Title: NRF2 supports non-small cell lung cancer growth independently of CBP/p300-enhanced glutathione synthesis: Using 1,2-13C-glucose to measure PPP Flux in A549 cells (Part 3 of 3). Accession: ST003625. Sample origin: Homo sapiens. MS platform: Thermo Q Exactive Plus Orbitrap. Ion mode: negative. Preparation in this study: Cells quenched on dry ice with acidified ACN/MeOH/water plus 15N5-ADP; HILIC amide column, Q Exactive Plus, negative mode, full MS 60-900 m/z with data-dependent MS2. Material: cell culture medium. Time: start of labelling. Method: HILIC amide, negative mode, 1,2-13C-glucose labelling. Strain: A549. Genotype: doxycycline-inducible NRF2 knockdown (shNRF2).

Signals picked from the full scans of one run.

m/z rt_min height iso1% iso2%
284.268 4.40 1.5e5 - -
103.955 4.40 1.3e5 - -
311.296 4.40 1.2e5 - -
346.260 4.40 1.2e5 - -
382.012 4.40 1.1e5 - -
114.018 4.40 9.8e4 - -
132.928 4.40 9.7e4 - -
95.979 4.40 1.9e5 - -
283.228 4.40 9.4e4 - -
253.217 4.40 8.3e4 - -
112.998 4.40 7.3e4 - -
83.024 4.41 9.8e5 - -
297.280 4.41 1.4e5 - -
339.327 4.41 8.2e4 - -
141.069 4.41 8.4e5 - -
101.980 4.41 3.2e5 - -
157.970 4.41 1.5e5 - -
72.992 4.41 1.3e5 - -
284.991 4.41 8.8e4 - -
96.975 4.42 2.1e5 - -
248.986 4.42 1.3e5 - -
249.097 4.42 8.5e4 - -
207.046 4.42 7.4e4 - -
212.979 4.42 9.0e5 6 -
205.012 4.42 7.5e5 19 -
143.020 4.42 6.5e5 - -
125.899 4.42 2.1e5 - -
163.519 4.42 1.4e5 - -
62.984 4.42 7.6e4 - -
351.012 4.43 8.7e5 - -
153.007 4.43 3.3e5 21 -
216.004 4.43 1.2e5 - -
325.311 4.43 1.0e5 - -
337.311 4.43 6.7e4 - -
140.962 4.44 3.5e5 - -
100.003 4.44 1.1e5 - -
158.988 4.44 7.7e4 - -
234.921 4.44 7.5e4 - -
211.134 4.44 6.7e4 - -
123.901 4.44 5.9e5 - -
132.922 4.44 2.5e5 - -
169.877 4.44 2.1e5 - -
352.016 4.44 1.5e5 - -
364.057 4.44 1.0e5 - -
156.981 4.44 7.9e4 - -
120.522 4.44 1.1e6 - -
285.040 4.44 4.8e5 15 -
135.970 4.44 2.8e5 - -
88.987 4.44 2.5e5 - -
241.050 4.44 2.4e5 - -
310.036 4.44 1.4e5 - -
248.963 4.44 1.4e5 - -
248.960 4.44 1.4e5 - -
248.846 4.44 1.3e5 - -
171.873 4.44 9.6e4 - -
424.081 4.44 9.1e4 - -
372.062 4.44 8.5e4 - -
184.052 4.44 7.8e4 - -
343.046 4.44 7.4e4 - -
62.243 4.44 6.3e4 - -
419.089 4.45 1.6e5 - -
342.567 4.45 9.9e4 - -
197.060 4.45 8.3e4 - -
376.556 4.45 8.3e4 - -
167.877 4.45 2.3e5 - -
125.899 4.45 2.0e5 - -
363.554 4.45 1.6e5 - -
206.500 4.45 1.5e5 - -
355.557 4.45 1.3e5 - -
85.998 4.45 8.6e4 - -
131.034 4.45 8.4e4 - -
116.933 4.46 3.1e5 - -
339.904 4.46 1.8e5 - -
371.393 4.46 1.5e5 - -
364.070 4.46 1.4e5 - -
284.056 4.46 9.5e4 - -
281.249 4.46 8.5e4 - -
211.170 4.46 7.8e4 - -
424.582 4.46 6.5e4 - -
121.024 4.46 7.1e4 - -
96.968 4.47 9.6e5 - -
240.871 4.47 7.7e4 - -
375.553 4.48 5.0e5 55 -
164.079 4.49 6.2e4 - -
249.101 4.49 1.1e5 - -
371.727 4.49 8.4e4 - -
123.901 4.50 6.2e5 - -
242.706 4.50 1.9e5 54 -
143.020 4.50 1.9e5 - -
410.083 4.50 1.8e5 - -
356.551 4.50 1.3e5 - -
169.873 4.50 7.0e4 - -
209.934 4.50 6.4e4 - -
106.040 4.50 7.4e5 - -
417.073 4.51 2.9e5 29 -
125.899 4.51 2.0e5 - -
730.132 4.51 9.3e4 46 -
573.105 4.51 7.2e4 - -
155.008 4.51 6.9e4 - -
544.102 4.51 6.2e4 - -
371.058 4.51 1.8e5 - -
129.055 4.51 4.1e5 - -
143.107 4.51 2.1e5 - -
127.000 4.52 6.4e5 - -
362.399 4.53 1.6e5 - -
115.039 4.53 6.1e5 - -
101.023 4.54 1.9e5 - -
361.020 4.54 1.0e5 - -
255.196 4.54 9.8e4 - -
180.006 4.54 9.3e4 - -
378.386 4.54 7.6e4 - -
573.606 4.54 6.6e4 - -
364.046 4.54 2.7e5 - -
376.406 4.54 8.7e4 - -
141.010 4.54 1.4e5 - -
372.068 4.54 1.0e5 - -
282.958 4.54 8.2e4 - -
141.072 4.54 7.2e4 - -
125.899 4.55 1.8e5 - -
169.877 4.55 1.3e5 - -
364.549 4.55 9.5e4 - -
410.585 4.55 8.9e4 - -
362.733 4.55 8.6e4 - -
143.915 4.56 1.2e5 - -
260.976 4.56 1.0e5 - -
440.947 4.56 7.9e4 - -
121.040 4.56 9.4e4 - -
183.138 4.56 9.1e4 - -
116.971 4.56 8.8e4 - -
381.734 4.57 1.2e5 - -
102.055 4.57 6.4e4 - -
407.081 4.58 9.8e4 - -
125.042 4.58 4.6e5 - -
132.056 4.58 1.3e5 - -
107.035 4.58 1.2e5 - -
178.972 4.59 2.9e5 - -
155.007 4.59 7.2e4 - -
358.944 4.59 1.1e5 - -
371.727 4.59 6.2e4 - -
169.877 4.60 1.4e5 - -
213.149 4.60 1.2e5 - -
125.042 4.61 4.7e5 - -
356.049 4.61 2.5e5 - -
61.971 4.61 1.7e5 - -
143.020 4.61 1.2e5 - -
141.011 4.61 1.0e5 - -
248.846 4.61 9.2e4 - -
209.040 4.61 9.0e4 - -
125.899 4.61 2.1e5 - -
130.991 4.61 1.3e5 - -
416.413 4.62 1.0e5 - -
185.081 4.62 6.5e4 - -
370.730 4.62 6.4e4 - -
106.040 4.62 5.3e5 - -
141.010 4.63 9.5e4 - -
216.928 4.63 8.2e4 - -
132.056 4.63 7.5e4 - -
109.039 4.63 2.8e5 - -
107.035 4.63 1.1e5 - -
141.070 4.63 9.2e4 - -
124.051 4.63 9.1e4 - -
120.056 4.63 7.8e4 - -
105.045 4.63 7.4e4 - -
130.040 4.63 6.9e4 - -
155.064 4.63 6.5e4 - -
78.958 4.64 4.9e5 - -
121.040 4.64 8.3e4 - -
269.026 4.64 7.7e4 - -
366.558 4.64 1.3e5 - -
103.002 4.64 1.1e5 - -
343.561 4.64 7.7e4 - -
376.734 4.65 5.4e5 - -
377.403 4.65 1.5e5 - -
142.016 4.65 1.1e6 - -
311.020 4.65 2.7e5 - -
125.899 4.65 2.3e5 - -
228.370 4.65 2.3e5 46 -
243.702 4.65 2.0e5 - -
295.018 4.65 9.3e4 58 -
213.707 4.65 9.0e4 - -
155.006 4.65 7.5e4 - -
250.361 4.66 5.0e5 46 -
173.045 4.66 6.3e4 - -
376.045 4.66 5.2e5 57 -
343.059 4.66 1.4e5 - -
321.064 4.66 1.1e5 - -
248.960 4.66 1.0e5 - -
184.380 4.66 9.2e4 - -
277.074 4.66 8.6e4 57 -
244.357 4.67 1.6e5 - -
381.735 4.67 7.1e4 - -
384.061 4.67 1.4e5 - -
566.107 4.67 1.4e5 - -
384.730 4.67 7.0e4 - -
237.364 4.67 1.3e5 - -
61.972 4.67 1.2e5 - -
62.003 4.68 1.8e5 - -
115.920 4.68 9.3e4 - -
106.040 4.68 8.5e5 - -
94.979 4.68 8.4e5 - -
